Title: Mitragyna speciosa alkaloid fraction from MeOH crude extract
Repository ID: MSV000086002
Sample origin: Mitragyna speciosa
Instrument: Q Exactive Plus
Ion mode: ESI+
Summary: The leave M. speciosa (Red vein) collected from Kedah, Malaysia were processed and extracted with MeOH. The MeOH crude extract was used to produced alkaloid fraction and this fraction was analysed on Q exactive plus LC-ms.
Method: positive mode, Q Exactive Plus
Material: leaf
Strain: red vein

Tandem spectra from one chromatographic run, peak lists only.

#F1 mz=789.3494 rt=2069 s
Ion m/z: 361.1178 362.1236 377.1492 378.1525 379.1571 383.1961 384.2000 789.3474
Abundance: 153 73 999 241 23 153 35 54

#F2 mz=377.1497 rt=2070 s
Ion m/z: 57.0706 80.9557 347.1016 349.1162 361.1190 362.1256 363.1316 377.1496
Abundance: 46 30 76 40 149 148 107 999

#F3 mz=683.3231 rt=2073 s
Ion m/z: 54.0432 209.8951 224.0991 225.1385 265.1348 279.1455 291.1511 387.4462 431.1989 534.5139 645.8790 646.0035 665.3107 683.3220
Abundance: 27 29 32 65 102 28 36 27 31 32 62 30 77 999

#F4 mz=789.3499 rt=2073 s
Ion m/z: 361.1180 362.1256 367.1660 377.1493 378.1526 379.1573 383.1962 384.1978 789.3514
Abundance: 143 64 24 999 269 22 160 36 61

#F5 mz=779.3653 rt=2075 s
Ion m/z: 199.0859 201.1026 229.0969 230.0997 238.1422 299.1386 300.1414 417.1797 477.2014 703.3450 747.3370 748.3380 777.3417 779.3580
Abundance: 22 56 999 139 24 262 47 49 23 21 120 34 55 127

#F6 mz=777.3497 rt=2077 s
Ion m/z: 214.0724 229.0969 238.1428 266.1386 299.1394 417.1810 503.9871 531.2440 578.6018 609.0443 645.8314 718.3358 747.3410 777.3474
Abundance: 32 999 94 50 265 57 37 62 38 36 51 56 169 349

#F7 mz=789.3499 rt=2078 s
Ion m/z: 322.9906 361.1180 362.1234 367.1635 374.7325 377.1490 378.1530 383.1964 393.1777 466.1488 555.9017 591.2596 660.4176 789.3585
Abundance: 27 162 67 37 32 999 295 178 51 28 31 65 30 92

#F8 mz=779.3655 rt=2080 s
Ion m/z: 201.1027 229.0970 230.1005 299.1388 300.1418 417.1818 449.2091 477.2019 531.2498 703.3425 747.3356 748.3358 777.3449 779.3586
Abundance: 35 999 128 290 59 42 42 36 34 41 97 61 46 123

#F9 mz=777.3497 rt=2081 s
Ion m/z: 75.0442 115.0386 174.0910 201.1025 229.0741 229.0971 238.1440 266.1404 299.1373 305.1296 718.3206 747.3363 749.3547 777.3500
Abundance: 45 51 42 46 51 999 170 200 263 55 57 99 48 497

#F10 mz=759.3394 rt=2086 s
Ion m/z: 295.1427 321.1226 345.1219 365.1502 389.1115 435.1935 449.1671 450.1753 465.2017 466.2054 663.2560 727.3148 728.3129 759.3398
Abundance: 126 124 79 75 63 64 72 70 999 301 112 235 95 374

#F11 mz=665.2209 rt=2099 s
Ion m/z: 63.9133 110.0145 309.7788 665.2195
Abundance: 31 33 36 999

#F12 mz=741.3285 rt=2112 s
Ion m/z: 89.0602 162.8515 347.1378 407.1964 577.8656 645.7998 725.2955 741.3277
Abundance: 42 41 106 55 47 78 98 999

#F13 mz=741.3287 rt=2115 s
Ion m/z: 70.9980 71.0189 86.9120 88.0956 157.0963 347.1401 534.4111 571.2532 636.0999 721.7548 741.3281
Abundance: 27 25 25 26 28 68 33 31 31 40 999

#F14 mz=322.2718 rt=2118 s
Ion m/z: 54.0194 89.0598 94.9299 107.9670 108.1008 213.2040 276.7590 280.2244 322.2712
Abundance: 50 61 70 74 67 71 70 97 999

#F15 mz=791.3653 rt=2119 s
Ion m/z: 279.1131 306.0999 307.1434 335.1393 363.1336 367.1671 379.1648 381.1428 395.1587 396.1624 397.2124 773.3516 774.3652 791.3660
Abundance: 119 304 262 161 288 352 123 387 999 200 211 115 145 158

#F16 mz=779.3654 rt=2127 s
Ion m/z: 229.0969 266.1412 277.0978 283.1437 284.1476 309.1237 363.1700 447.1902 479.2180 480.2189 729.3284 761.3565 762.3535 777.3494
Abundance: 41 40 45 999 248 128 277 109 930 222 45 380 222 73

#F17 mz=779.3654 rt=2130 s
Ion m/z: 251.1170 266.1401 277.0971 283.1439 284.1475 309.1246 363.1702 364.1724 447.1894 479.2181 480.2208 729.3255 761.3533 762.3638
Abundance: 47 50 54 999 213 174 253 70 69 801 280 58 384 134

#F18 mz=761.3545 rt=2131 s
Ion m/z: 277.0936 281.1272 283.1442 284.1487 333.1181 349.1484 365.1488 472.9676 479.2201 480.2206 642.5155 645.7934 721.2322 761.3538
Abundance: 55 109 999 119 80 55 102 58 431 99 63 91 68 282

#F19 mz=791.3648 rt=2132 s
Ion m/z: 306.0987 307.1053 307.1436 335.1380 339.1693 363.1337 367.1652 368.1673 379.1669 381.1431 395.1590 396.1619 397.2101 791.3618
Abundance: 292 159 199 186 83 301 422 135 93 404 999 240 109 157

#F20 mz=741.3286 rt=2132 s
Ion m/z: 135.8378 136.1698 299.8436 321.1612 375.1708 645.7923 721.2001 721.3239 741.3271
Abundance: 30 37 37 72 55 58 53 49 999

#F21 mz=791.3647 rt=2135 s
Ion m/z: 306.0992 307.1043 307.1437 335.1383 339.1695 363.1329 367.1648 368.1678 379.1645 381.1436 395.1595 396.1624 789.3635 791.3690
Abundance: 368 135 243 162 126 326 472 97 113 393 999 269 99 241

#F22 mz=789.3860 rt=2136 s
Ion m/z: 229.0985 290.1387 306.1002 307.1437 335.1388 363.1333 367.1649 379.1654 381.1418 395.1592 397.2118 591.2558 757.3566 773.3483
Abundance: 96 87 324 185 160 304 407 135 285 999 130 147 158 164

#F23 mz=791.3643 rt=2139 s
Ion m/z: 279.1127 306.0992 307.1052 307.1439 335.1381 339.1706 363.1338 367.1649 368.1681 379.1646 381.1434 395.1595 396.1620 791.3688
Abundance: 81 332 117 176 136 105 270 405 95 137 294 999 185 146

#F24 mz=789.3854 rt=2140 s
Ion m/z: 306.0990 307.1440 335.1382 339.1697 363.1321 367.1649 379.1653 381.1447 395.1596 397.2102 421.1640 591.2601 773.3558 789.3867
Abundance: 321 210 169 103 269 415 146 367 999 91 91 176 137 403

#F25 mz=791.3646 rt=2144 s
Ion m/z: 306.0992 307.1047 307.1439 335.1383 363.1333 367.1649 368.1685 379.1665 381.1437 395.1594 396.1619 397.2106 773.3561 791.3732
Abundance: 312 127 241 171 301 443 113 116 354 999 226 110 114 138

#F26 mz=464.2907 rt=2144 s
Ion m/z: 303.1477 305.1638 321.1592 332.1389 333.1603 335.1745 348.1696 385.2921 414.2545 416.2320 432.2643 433.2675 434.2707 464.2905
Abundance: 43 70 117 75 109 50 38 73 36 32 999 367 43 778

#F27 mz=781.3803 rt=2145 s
Ion m/z: 155.0698 229.0972 309.1590 310.1628 349.1539 381.1802 397.2128 409.2116 479.2175 480.2222 565.2894 566.2928 749.3547 781.3787
Abundance: 111 627 913 169 124 162 156 340 999 351 322 144 184 790

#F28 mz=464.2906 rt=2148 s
Ion m/z: 303.1500 305.1653 321.1598 332.1391 333.1588 335.1759 348.1703 385.2921 386.2999 416.2327 417.2400 432.2648 433.2682 464.2907
Abundance: 42 82 91 64 100 47 39 172 36 43 41 999 310 822

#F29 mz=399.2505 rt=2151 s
Ion m/z: 55.0535 55.0565 83.0844 98.9829 101.0948 124.9998 143.0103 174.0913 199.0729 200.0765 299.1616 300.1649 397.2119 399.2553
Abundance: 164 82 244 220 519 70 160 149 999 65 996 142 90 536

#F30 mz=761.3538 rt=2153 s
Ion m/z: 349.1163 363.1328 365.1490 366.1522 367.1641 367.2029 383.1965 393.1813 397.2120 561.2497 728.3128 729.3255 759.3610 761.3542
Abundance: 77 90 501 95 93 146 110 60 258 60 70 77 81 999

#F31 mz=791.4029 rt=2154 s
Ion m/z: 136.0758 155.0698 207.0659 227.1175 279.1483 281.1643 365.1843 379.1665 395.1967 396.2000 397.2119 398.2153 591.2565 592.2636
Abundance: 78 38 39 136 43 55 34 36 999 246 891 219 51 54

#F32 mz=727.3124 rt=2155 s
Ion m/z: 367.1425 413.1488 439.1653 440.1697 455.1990 467.1947 635.2638 636.2708 637.2776 639.2223 685.4370 695.2844 696.2862 727.3120
Abundance: 46 101 146 49 48 49 74 118 55 56 70 100 46 999

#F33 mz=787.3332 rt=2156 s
Ion m/z: 111.0442 149.0235 235.0971 360.1091 367.1648 375.1338 376.1372 383.1964 384.2000 390.1818 393.1818 421.1664 591.2595 787.3336
Abundance: 45 52 60 136 68 999 265 561 132 100 61 71 188 259

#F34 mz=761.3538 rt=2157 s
Ion m/z: 136.0757 198.0920 227.1178 251.1541 255.1492 281.1646 283.1440 365.1491 365.1873 366.1527 367.2016 395.1967 397.2121 761.3539
Abundance: 81 29 68 32 30 69 76 140 38 33 689 124 999 178

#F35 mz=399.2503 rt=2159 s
Ion m/z: 55.0548 57.0704 83.0860 98.9845 101.0963 143.0104 174.0912 199.0729 226.1429 238.1442 296.2955 299.1618 397.2120 397.7133
Abundance: 238 817 284 228 680 158 571 988 173 167 173 999 700 153

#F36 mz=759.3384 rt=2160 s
Ion m/z: 266.1176 283.1441 336.1471 349.1543 363.1354 365.1489 367.2019 391.1556 395.1965 397.2137 561.2508 562.2549 727.3126 728.3148
Abundance: 331 999 150 110 150 274 481 135 431 105 214 102 181 104

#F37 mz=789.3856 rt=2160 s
Ion m/z: 155.0703 173.0807 377.1497 379.1651 393.1809 395.1976 397.2126 406.1425 421.1657 475.2134 591.2603 592.2640 759.3382 789.3840
Abundance: 224 163 147 287 449 500 386 163 544 153 928 445 157 999

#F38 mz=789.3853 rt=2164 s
Ion m/z: 136.0756 155.0701 173.0807 227.1177 279.1490 281.1644 393.1812 395.1964 397.2120 406.1419 421.1658 591.2601 592.2633 789.3870
Abundance: 78 48 36 112 48 41 166 768 999 46 110 210 84 190

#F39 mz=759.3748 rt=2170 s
Ion m/z: 111.0440 155.0704 363.1725 376.1320 391.1553 392.1570 393.1816 445.2027 555.2396 556.2423 561.2496 562.2526 757.3486 759.3717
Abundance: 86 106 193 139 501 140 117 94 103 89 893 363 173 999

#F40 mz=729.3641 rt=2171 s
Ion m/z: 249.1381 251.1537 281.1643 303.1450 333.1595 334.1627 335.1753 363.1701 409.2132 669.3477 670.3456 697.3429 698.3430 729.3643
Abundance: 136 110 70 59 331 90 49 53 131 74 57 76 49 999

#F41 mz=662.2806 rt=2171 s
Ion m/z: 57.0690 57.0722 163.0388 207.0650 249.1120 327.0777 383.1404 439.2030 440.2070 495.2657 496.2696 551.3282 607.3904 608.3928
Abundance: 155 94 218 217 204 538 516 568 81 999 157 323 494 109

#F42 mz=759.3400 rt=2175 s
Ion m/z: 279.1493 281.1645 347.1397 363.1707 364.1731 365.1861 391.1546 393.1809 407.1946 409.2127 561.2500 562.2518 699.3615 727.3490
Abundance: 463 446 217 999 270 192 307 162 207 288 501 216 225 276

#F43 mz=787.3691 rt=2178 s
Ion m/z: 279.1493 359.1400 377.1488 379.1646 381.1808 391.1648 392.1696 393.1810 394.1841 395.1959 396.2030 421.1626 591.2588 787.3681
Abundance: 230 194 154 102 154 603 198 999 127 691 185 177 298 645

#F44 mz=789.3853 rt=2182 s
Ion m/z: 155.0704 173.0803 279.1488 319.1452 377.1493 378.1535 393.1805 394.1839 395.1956 396.1995 591.2567 592.2622 787.3334 789.3795
Abundance: 58 75 128 56 150 70 999 276 396 114 85 59 62 470

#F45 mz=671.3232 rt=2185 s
Ion m/z: 119.0857 497.1955 498.2019 499.2106 526.2312 527.2442 528.2469 541.2599 556.2790 557.2880 641.2720 642.2828 669.3031 671.3221
Abundance: 17 95 105 25 20 347 134 32 51 25 75 71 36 999

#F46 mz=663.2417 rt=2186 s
Ion m/z: 57.0696 327.0775 328.0810 383.1402 384.1439 439.2029 440.2068 495.2655 496.2688 551.3276 552.3319 607.3907 608.3938 663.2416
Abundance: 236 592 106 539 114 623 159 999 349 305 126 491 210 208

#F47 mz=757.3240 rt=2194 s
Ion m/z: 174.0914 201.1022 229.0970 336.1457 363.1337 483.1904 511.1861 529.1949 543.2100 713.2997 727.2789 741.2905 742.2941 757.3224
Abundance: 57 55 480 30 28 67 39 30 47 47 36 48 30 999

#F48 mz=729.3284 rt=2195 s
Ion m/z: 199.0864 251.1173 273.0995 301.0968 302.1003 333.1230 334.1266 686.4410 696.2950 697.3013 698.3050 699.3088 727.3118 729.3260
Abundance: 122 134 134 886 190 906 193 78 83 999 578 103 146 799

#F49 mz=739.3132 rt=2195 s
Ion m/z: 583.2350 584.2360 607.2344 623.2664 639.2249 707.2502 708.2538 709.2624 710.2692 723.2806 724.2836 725.2917 737.2947 739.3117
Abundance: 11 7 19 8 9 19 8 22 10 103 59 11 55 999

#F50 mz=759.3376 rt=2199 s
Ion m/z: 229.0968 303.1129 331.1074 332.1110 363.1334 364.1356 555.2056 725.2957 726.3032 727.3118 728.3135 729.3163 757.3227 759.3338
Abundance: 87 134 943 196 999 236 84 97 227 938 460 97 273 676

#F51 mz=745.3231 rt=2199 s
Ion m/z: 163.0753 174.0910 201.1021 223.0962 229.0970 230.1006 291.1490 292.1525 319.1438 320.1470 351.1336 497.2065 529.2329 745.3224
Abundance: 98 83 91 84 641 95 342 78 999 239 77 156 156 113

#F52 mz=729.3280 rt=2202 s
Ion m/z: 288.0890 303.1133 331.1075 332.1117 363.1337 364.1362 527.2059 695.2823 696.2939 697.3015 698.3059 699.3018 727.3107 729.3263
Abundance: 80 106 625 138 707 171 71 80 121 999 554 87 164 590

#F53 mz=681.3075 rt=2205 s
Ion m/z: 301.0962 333.1229 363.1330 495.2653 523.2130 535.1834 537.2281 564.2140 565.2824 623.2285 663.4501 679.2912 679.4213 681.3069
Abundance: 76 397 209 73 42 50 58 145 54 151 53 149 166 999

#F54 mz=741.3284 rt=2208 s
Ion m/z: 595.2344 596.2375 597.2459 609.2534 709.2601 710.2706 711.2817 712.2808 724.2859 725.2963 726.3006 727.3026 739.3122 741.3273
Abundance: 20 15 11 16 15 11 17 15 12 109 69 16 84 999

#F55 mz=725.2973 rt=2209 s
Ion m/z: 335.1385 336.1413 371.1383 401.1091 403.1652 419.1599 420.1628 431.1604 433.1827 462.1780 685.4340 697.3005 698.3049 725.2969
Abundance: 567 134 227 131 240 537 147 266 168 215 129 395 199 999

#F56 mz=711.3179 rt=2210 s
Ion m/z: 363.1335 537.1893 553.2213 566.2289 567.2360 579.2402 653.2367 681.2701 682.2754 695.2858 696.2896 697.2935 709.3040 711.3168
Abundance: 39 10 27 11 12 11 10 20 14 80 52 11 15 999

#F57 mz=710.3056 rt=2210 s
Ion m/z: 537.1932 551.2072 553.2206 554.2267 565.2249 566.2291 567.2373 579.2397 593.2547 681.2700 682.2732 695.2858 696.2902 710.3045
Abundance: 122 102 251 90 93 72 71 121 118 252 105 999 382 667

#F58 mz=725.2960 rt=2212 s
Ion m/z: 335.1392 371.1388 372.1422 403.1653 404.1687 419.1595 431.1606 433.1366 433.1786 462.1778 685.4350 697.2999 698.3063 725.2966
Abundance: 293 310 76 254 74 269 104 77 94 184 205 221 100 999

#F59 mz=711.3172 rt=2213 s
Ion m/z: 537.1950 537.7515 549.2010 551.2029 552.2076 553.2250 579.2369 681.2700 682.2710 693.2795 695.2866 696.2939 709.3010 711.3168
Abundance: 11 9 10 13 11 23 12 24 19 11 74 45 139 999

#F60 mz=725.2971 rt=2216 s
Ion m/z: 335.1383 336.1418 371.1389 372.1425 403.1652 419.1596 420.1626 431.1600 462.1783 685.4357 696.2941 697.3014 698.3059 725.2971
Abundance: 416 103 407 115 337 374 104 139 268 234 108 334 176 999
